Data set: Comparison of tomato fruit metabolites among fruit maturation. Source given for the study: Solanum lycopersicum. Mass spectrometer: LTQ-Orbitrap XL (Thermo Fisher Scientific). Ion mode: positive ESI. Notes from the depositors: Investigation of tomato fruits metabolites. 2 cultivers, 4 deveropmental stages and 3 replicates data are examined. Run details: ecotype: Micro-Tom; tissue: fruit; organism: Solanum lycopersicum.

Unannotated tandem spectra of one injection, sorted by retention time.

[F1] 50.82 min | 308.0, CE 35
Peak m/z     intensity
=========================
265.7        24
307.7        999

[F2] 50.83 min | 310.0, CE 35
Peak m/z     intensity
=========================
267.6        20
281.8        6
309.7        999

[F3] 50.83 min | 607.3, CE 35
Peak m/z     intensity
=========================
607.1        999

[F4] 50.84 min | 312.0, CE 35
Peak m/z     intensity
=========================
269.6        29
283.7        5
293.8        8
294.8        5
311.7        999

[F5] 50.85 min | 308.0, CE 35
Peak m/z     intensity
=========================
265.7        27
279.8        6
307.7        999

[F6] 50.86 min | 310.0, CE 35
Peak m/z     intensity
=========================
267.7        20
281.8        6
309.7        999

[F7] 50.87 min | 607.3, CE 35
Peak m/z     intensity
=========================
395.1        7
607.0        999

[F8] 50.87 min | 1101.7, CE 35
Peak m/z     intensity
=========================
485.0        67
486.0        93
647.1        100
648.1        186
665.0        575
666.1        999
892.2        130
893.1        202
1044.2       620
1084.3       478

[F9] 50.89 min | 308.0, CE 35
Peak m/z     intensity
=========================
265.7        26
307.7        999

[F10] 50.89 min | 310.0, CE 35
Peak m/z     intensity
=========================
267.7        26
281.8        5
309.7        999

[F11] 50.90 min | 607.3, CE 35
Peak m/z     intensity
=========================
607.1        999

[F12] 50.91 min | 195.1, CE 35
Peak m/z     intensity
=========================
148.8        1
150.9        1
154.0        1
158.9        1
166.8        1
174.0        1
174.9        1
176.1        1
176.9        2
194.7        999

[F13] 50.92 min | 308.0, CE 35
Peak m/z     intensity
=========================
265.7        22
279.8        6
307.7        999

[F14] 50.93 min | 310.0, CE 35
Peak m/z     intensity
=========================
241.9        1
250.2        1
251.9        1
266.1        1
267.7        28
281.8        5
291.9        4
292.9        1
303.8        1
309.7        999

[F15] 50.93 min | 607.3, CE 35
Peak m/z     intensity
=========================
607.0        999

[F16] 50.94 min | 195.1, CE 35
Peak m/z     intensity
=========================
194.8        999

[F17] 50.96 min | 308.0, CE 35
Peak m/z     intensity
=========================
265.6        22
307.7        999

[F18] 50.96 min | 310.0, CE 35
Peak m/z     intensity
=========================
267.7        22
309.7        999

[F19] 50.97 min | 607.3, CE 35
Peak m/z     intensity
=========================
394.9        6
396.0        6
607.1        999

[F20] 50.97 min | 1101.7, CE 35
Peak m/z     intensity
=========================
486.1        150
647.1        210
648.0        215
665.2        999
666.1        964
892.3        144
893.3        318
1043.6       261
1044.2       652
1084.3       589

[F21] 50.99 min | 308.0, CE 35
Peak m/z     intensity
=========================
140.1        1
168.9        1
248.9        1
265.7        30
266.9        1
271.9        1
279.8        4
289.9        3
290.7        2
307.7        999

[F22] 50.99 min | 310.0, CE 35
Peak m/z     intensity
=========================
267.6        26
281.8        5
291.7        6
309.7        999

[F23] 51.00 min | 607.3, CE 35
Peak m/z     intensity
=========================
395.0        5
607.0        999

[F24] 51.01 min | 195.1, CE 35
Peak m/z     intensity
=========================
120.9        1
134.9        1
136.8        1
151.0        1
154.8        1
159.0        1
176.8        3
194.7        999

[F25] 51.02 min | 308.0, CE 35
Peak m/z     intensity
=========================
265.7        22
279.8        5
307.7        999

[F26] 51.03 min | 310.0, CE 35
Peak m/z     intensity
=========================
267.7        26
309.7        999

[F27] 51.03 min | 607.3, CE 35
Peak m/z     intensity
=========================
607.0        999

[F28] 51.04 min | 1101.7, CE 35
Peak m/z     intensity
=========================
485.9        83
647.0        91
648.1        213
665.0        672
666.1        999
892.0        157
893.2        182
971.3        58
1044.1       637
1084.3       412

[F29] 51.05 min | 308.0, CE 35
Peak m/z     intensity
=========================
265.7        22
279.8        6
307.7        999

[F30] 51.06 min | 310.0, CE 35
Peak m/z     intensity
=========================
267.6        24
309.7        999

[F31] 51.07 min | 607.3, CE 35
Peak m/z     intensity
=========================
395.0        6
607.0        999

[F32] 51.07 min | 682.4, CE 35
Peak m/z     intensity
=========================
246.9        999
546.9        351
579.1        128
610.1        123
628.9        128
633.5        151
659.6        124
664.8        517
674.7        280
682.1        641

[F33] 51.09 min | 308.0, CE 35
Peak m/z     intensity
=========================
265.7        22
307.7        999

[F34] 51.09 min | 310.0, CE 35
Peak m/z     intensity
=========================
267.7        26
309.7        999

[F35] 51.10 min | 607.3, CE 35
Peak m/z     intensity
=========================
395.0        6
607.0        999

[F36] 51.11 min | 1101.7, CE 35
Peak m/z     intensity
=========================
486.0        90
646.9        158
648.0        202
665.0        728
666.0        999
892.2        141
893.2        235
1043.4       112
1044.2       617
1084.3       502

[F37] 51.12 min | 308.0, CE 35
Peak m/z     intensity
=========================
265.7        24
307.7        999

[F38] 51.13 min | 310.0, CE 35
Peak m/z     intensity
=========================
267.7        26
309.7        999

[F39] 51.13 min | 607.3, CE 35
Peak m/z     intensity
=========================
607.0        999

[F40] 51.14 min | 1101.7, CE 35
Peak m/z     intensity
=========================
485.0        87
647.1        118
648.1        222
665.1        631
666.0        999
892.3        115
893.2        205
1044.1       699
1083.8       78
1084.4       381

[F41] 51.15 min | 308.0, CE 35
Peak m/z     intensity
=========================
265.7        24
307.7        999

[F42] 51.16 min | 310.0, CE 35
Peak m/z     intensity
=========================
267.7        26
309.7        999

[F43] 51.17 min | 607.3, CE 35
Peak m/z     intensity
=========================
396.0        7
607.0        999

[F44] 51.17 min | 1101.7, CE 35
Peak m/z     intensity
=========================
647.1        119
648.0        149
665.0        632
666.0        999
860.2        93
893.2        242
971.2        81
1043.5       109
1044.2       601
1084.4       460

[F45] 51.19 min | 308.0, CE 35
Peak m/z     intensity
=========================
265.6        26
307.7        999

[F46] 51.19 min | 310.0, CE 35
Peak m/z     intensity
=========================
267.7        26
309.7        999

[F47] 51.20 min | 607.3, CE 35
Peak m/z     intensity
=========================
395.2        6
607.0        999

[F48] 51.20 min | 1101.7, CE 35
Peak m/z     intensity
=========================
484.9        71
647.0        95
648.1        178
665.0        627
666.0        999
892.3        110
893.1        227
1043.7       164
1044.3       521
1084.3       418

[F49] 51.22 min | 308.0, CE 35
Peak m/z     intensity
=========================
265.7        26
307.7        999

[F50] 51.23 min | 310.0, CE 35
Peak m/z     intensity
=========================
267.7        26
309.7        999

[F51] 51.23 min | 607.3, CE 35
Peak m/z     intensity
=========================
395.9        6
607.0        999

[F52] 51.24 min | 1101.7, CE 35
Peak m/z     intensity
=========================
485.1        81
486.0        128
647.0        114
648.0        165
665.1        725
666.0        999
892.0        136
893.0        240
1044.2       581
1084.3       523

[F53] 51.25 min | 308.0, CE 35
Peak m/z     intensity
=========================
265.8        25
307.7        999

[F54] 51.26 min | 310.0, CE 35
Peak m/z     intensity
=========================
267.6        29
309.7        999

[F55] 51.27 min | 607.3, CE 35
Peak m/z     intensity
=========================
395.9        9
607.1        999

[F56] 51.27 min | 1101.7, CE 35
Peak m/z     intensity
=========================
485.1        85
647.0        109
648.1        175
665.1        738
666.0        999
892.2        116
893.2        290
1043.5       79
1044.3       575
1084.3       529

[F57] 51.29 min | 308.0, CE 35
Peak m/z     intensity
=========================
265.7        26
307.7        999

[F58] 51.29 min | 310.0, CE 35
Peak m/z     intensity
=========================
267.8        24
281.8        6
309.7        999

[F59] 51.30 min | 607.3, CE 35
Peak m/z     intensity
=========================
396.1        6
607.0        999

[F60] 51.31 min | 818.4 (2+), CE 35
Peak m/z     intensity
=========================
471.9        63
679.9        67
736.6        260
786.2        258
786.9        443
809.8        644
810.9        151
818.3        999
1164.4       110
1165.3       88

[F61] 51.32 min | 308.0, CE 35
Peak m/z     intensity
=========================
265.7        24
307.7        999

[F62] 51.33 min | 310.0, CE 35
Peak m/z     intensity
=========================
267.6        25
309.7        999

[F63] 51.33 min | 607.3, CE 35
Peak m/z     intensity
=========================
396.0        8
607.1        999

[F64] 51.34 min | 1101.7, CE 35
Peak m/z     intensity
=========================
484.9        62
486.1        73
647.0        112
648.2        181
665.0        699
666.1        999
892.3        136
893.1        204
1044.2       677
1084.4       566

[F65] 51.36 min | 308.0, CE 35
Peak m/z     intensity
=========================
265.7        25
307.7        999

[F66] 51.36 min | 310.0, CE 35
Peak m/z     intensity
=========================
267.7        27
309.7        999

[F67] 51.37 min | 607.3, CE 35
Peak m/z     intensity
=========================
396.0        6
607.1        999

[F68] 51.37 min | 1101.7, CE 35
Peak m/z     intensity
=========================
486.0        74
647.0        156
648.2        126
665.1        724
666.1        999
860.1        78
892.2        215
893.2        239
1044.1       669
1084.3       547

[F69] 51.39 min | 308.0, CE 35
Peak m/z     intensity
=========================
265.6        27
279.8        6
307.7        999

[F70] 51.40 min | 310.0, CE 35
Peak m/z     intensity
=========================
267.7        23
281.8        6
292.0        5
309.7        999

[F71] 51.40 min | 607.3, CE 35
Peak m/z     intensity
=========================
607.0        999

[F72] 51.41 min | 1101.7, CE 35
Peak m/z     intensity
=========================
486.1        96
647.1        124
648.1        152
665.0        737
666.1        999
892.1        142
893.1        245
1043.6       119
1044.2       737
1084.4       572

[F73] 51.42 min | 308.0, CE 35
Peak m/z     intensity
=========================
265.7        21
307.7        999

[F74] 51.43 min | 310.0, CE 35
Peak m/z     intensity
=========================
241.9        1
245.9        1
267.7        29
268.7        2
274.0        1
281.8        4
291.2        1
292.0        4
293.0        1
309.6        999

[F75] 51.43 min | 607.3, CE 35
Peak m/z     intensity
=========================
607.0        999

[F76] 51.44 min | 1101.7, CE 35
Peak m/z     intensity
=========================
485.1        71
647.1        121
648.1        178
665.0        628
666.0        999
892.2        107
893.2        220
1043.5       88
1044.3       559
1084.3       413

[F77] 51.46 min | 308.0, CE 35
Peak m/z     intensity
=========================
265.6        21
307.7        999

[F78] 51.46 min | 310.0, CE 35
Peak m/z     intensity
=========================
267.7        25
309.7        999

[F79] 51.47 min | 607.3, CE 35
Peak m/z     intensity
=========================
395.0        5
607.0        999

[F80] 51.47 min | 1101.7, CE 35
Peak m/z     intensity
=========================
486.1        97
647.0        103
647.9        149
665.0        648
666.0        999
860.1        65
892.2        129
893.1        206
1044.3       607
1084.4       568

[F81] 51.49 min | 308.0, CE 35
Peak m/z     intensity
=========================
265.6        28
279.8        5
307.7        999

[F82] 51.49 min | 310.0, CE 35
Peak m/z     intensity
=========================
267.6        24
309.7        999

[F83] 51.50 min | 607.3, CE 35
Peak m/z     intensity
=========================
395.0        6
395.9        6
607.0        999

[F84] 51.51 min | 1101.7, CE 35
Peak m/z     intensity
=========================
485.1        83
647.0        108
648.2        200
665.1        710
666.0        999
892.2        143
893.1        266
1043.7       195
1044.3       554
1084.4       504

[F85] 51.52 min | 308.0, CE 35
Peak m/z     intensity
=========================
265.7        26
307.7        999

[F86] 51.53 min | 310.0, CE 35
Peak m/z     intensity
=========================
267.8        26
309.7        999

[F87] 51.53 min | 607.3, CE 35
Peak m/z     intensity
=========================
396.1        6
607.0        999

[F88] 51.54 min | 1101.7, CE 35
Peak m/z     intensity
=========================
486.1        101
647.0        113
648.0        153
665.0        609
666.0        999
892.0        143
893.1        214
1043.5       116
1044.2       485
1084.3       426

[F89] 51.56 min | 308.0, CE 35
Peak m/z     intensity
=========================
265.7        27
307.7        999

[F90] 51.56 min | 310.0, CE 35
Peak m/z     intensity
=========================
267.7        29
309.7        999

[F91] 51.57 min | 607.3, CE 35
Peak m/z     intensity
=========================
394.9        6
396.1        6
607.0        999

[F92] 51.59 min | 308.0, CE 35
Peak m/z     intensity
=========================
265.7        25
307.7        999

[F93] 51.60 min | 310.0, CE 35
Peak m/z     intensity
=========================
267.7        24
309.7        999

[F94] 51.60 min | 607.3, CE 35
Peak m/z     intensity
=========================
607.0        999

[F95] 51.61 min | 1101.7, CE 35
Peak m/z     intensity
=========================
485.0        90
486.0        92
647.2        133
648.0        156
665.0        763
666.0        999
892.1        178
893.3        231
1044.2       610
1084.3       486

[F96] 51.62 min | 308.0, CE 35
Peak m/z     intensity
=========================
265.7        24
307.7        999

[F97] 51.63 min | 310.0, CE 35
Peak m/z     intensity
=========================
267.7        26
291.8        6
309.7        999

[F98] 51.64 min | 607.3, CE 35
Peak m/z     intensity
=========================
396.1        8
607.1        999

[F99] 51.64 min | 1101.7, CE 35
Peak m/z     intensity
=========================
486.0        67
646.9        98
648.1        198
665.0        587
666.0        999
892.1        114
893.1        204
1043.4       71
1044.3       532
1084.3       405

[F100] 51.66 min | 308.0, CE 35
Peak m/z     intensity
=========================
265.6        19
307.7        999

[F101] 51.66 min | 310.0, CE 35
Peak m/z     intensity
=========================
267.6        22
291.9        6
309.7        999

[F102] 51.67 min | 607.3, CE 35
Peak m/z     intensity
=========================
396.0        7
607.0        999

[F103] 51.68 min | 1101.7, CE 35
Peak m/z     intensity
=========================
486.1        104
647.0        131
648.2        175
665.1        734
666.0        999
892.2        192
893.2        207
1043.7       261
1044.4       419
1084.4       510

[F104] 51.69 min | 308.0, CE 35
Peak m/z     intensity
=========================
265.8        24
279.8        5
307.7        999

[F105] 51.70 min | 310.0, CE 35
Peak m/z     intensity
=========================
267.7        24
281.8        5
309.7        999

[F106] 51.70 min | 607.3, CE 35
Peak m/z     intensity
=========================
607.0        999

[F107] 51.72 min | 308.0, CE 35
Peak m/z     intensity
=========================
265.7        24
307.7        999

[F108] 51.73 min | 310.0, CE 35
Peak m/z     intensity
=========================
267.6        22
281.7        5
309.7        999

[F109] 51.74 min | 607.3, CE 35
Peak m/z     intensity
=========================
396.0        5
607.1        999

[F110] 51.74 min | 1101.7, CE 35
Peak m/z     intensity
=========================
486.0        90
647.1        101
648.0        195
665.0        603
666.1        999
892.2        133
893.2        177
1043.6       100
1044.3       651
1084.3       492

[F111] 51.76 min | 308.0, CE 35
Peak m/z     intensity
=========================
265.6        20
307.8        999

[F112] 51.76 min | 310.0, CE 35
Peak m/z     intensity
=========================
156.0        1
252.0        1
264.1        1
267.7        22
268.7        1
280.0        1
289.1        1
291.9        3
293.1        1
309.7        999

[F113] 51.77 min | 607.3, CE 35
Peak m/z     intensity
=========================
396.1        6
607.1        999

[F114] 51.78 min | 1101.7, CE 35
Peak m/z     intensity
=========================
486.0        98
647.0        130
648.1        173
665.0        620
666.1        999
892.1        172
893.1        216
1043.5       107
1044.2       591
1084.3       539

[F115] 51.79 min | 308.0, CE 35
Peak m/z     intensity
=========================
265.6        22
307.7        999

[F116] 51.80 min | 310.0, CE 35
Peak m/z     intensity
=========================
267.7        26
281.8        5
309.7        999

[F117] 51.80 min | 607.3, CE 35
Peak m/z     intensity
=========================
395.0        5
607.0        999

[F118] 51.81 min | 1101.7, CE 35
Peak m/z     intensity
=========================
485.2        97
647.1        118
648.1        141
665.1        675
666.1        999
892.1        104
893.1        292
1043.6       172
1044.3       557
1084.3       456
